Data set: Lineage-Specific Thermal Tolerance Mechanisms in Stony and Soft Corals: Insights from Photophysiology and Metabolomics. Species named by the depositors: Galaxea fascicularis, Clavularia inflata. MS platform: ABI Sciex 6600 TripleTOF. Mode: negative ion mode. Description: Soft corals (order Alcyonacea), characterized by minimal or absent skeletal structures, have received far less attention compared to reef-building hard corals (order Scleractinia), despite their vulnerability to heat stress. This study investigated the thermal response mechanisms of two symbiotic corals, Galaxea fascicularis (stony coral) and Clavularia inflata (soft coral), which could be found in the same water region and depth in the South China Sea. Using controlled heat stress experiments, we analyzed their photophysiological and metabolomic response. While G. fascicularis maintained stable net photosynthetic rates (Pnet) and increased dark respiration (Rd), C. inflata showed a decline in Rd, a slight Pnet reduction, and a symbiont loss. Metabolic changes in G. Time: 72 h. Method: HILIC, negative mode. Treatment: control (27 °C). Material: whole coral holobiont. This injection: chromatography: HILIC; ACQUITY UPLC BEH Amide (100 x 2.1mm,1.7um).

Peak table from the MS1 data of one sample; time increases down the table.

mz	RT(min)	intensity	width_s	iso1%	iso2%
241.0537	1.21	6.6e3	13	-	-
785.4471	1.21	6.3e3	10	35	-
275.0119	1.21	4.9e3	11	-	-
842.5887	1.21	3.3e3	11	-	-
170.0454	1.21	2.8e3	39	-	-
508.2283	1.21	2.8e3	11	-	-
214.0705	1.21	2.8e3	7	-	-
921.5546	1.21	2.4e3	16	-	-
821.5361	1.22	7.3e3	11	48	63
892.6110	1.22	6.9e3	9	-	-
293.2094	1.22	4.4e3	9	-	-
283.1179	1.22	4.1e3	16	-	-
890.5969	1.22	3.7e3	9	-	-
325.1885	1.22	3.1e3	7	-	-
607.4177	1.22	2.9e3	8	-	-
290.1053	1.22	2.8e3	15	-	-
486.1954	1.22	2.5e3	7	-	-
949.5844	1.22	2.1e3	9	-	-
561.4104	1.22	1.7e3	3	-	-
217.1437	1.23	1.1e4	6	-	-
621.4329	1.23	9.0e3	8	-	-
373.1992	1.23	7.7e3	20	29	-
170.9960	1.23	7.5e3	12	-	-
117.9284	1.23	5.0e3	54	-	-
549.2690	1.23	4.8e3	5	-	-
811.5530	1.23	4.4e3	7	-	-
635.3147	1.23	4.0e3	9	-	-
777.5512	1.23	3.8e3	10	-	-
163.0756	1.23	3.7e3	9	-	-
263.1275	1.23	3.1e3	11	-	-
597.3896	1.23	2.1e3	3	-	-
918.6237	1.23	2.0e3	6	-	-
135.9702	1.23	1.8e3	16	-	-
377.2391	1.24	2.9e4	17	21	-
99.9254	1.24	1.3e4	41	-	-
269.9909	1.24	1.1e4	34	-	-
147.0287	1.24	4.0e3	21	-	-
392.1084	1.24	2.1e3	9	-	-
295.2250	1.24	1.9e3	4	-	-
413.1784	1.25	1.6e4	9	22	-
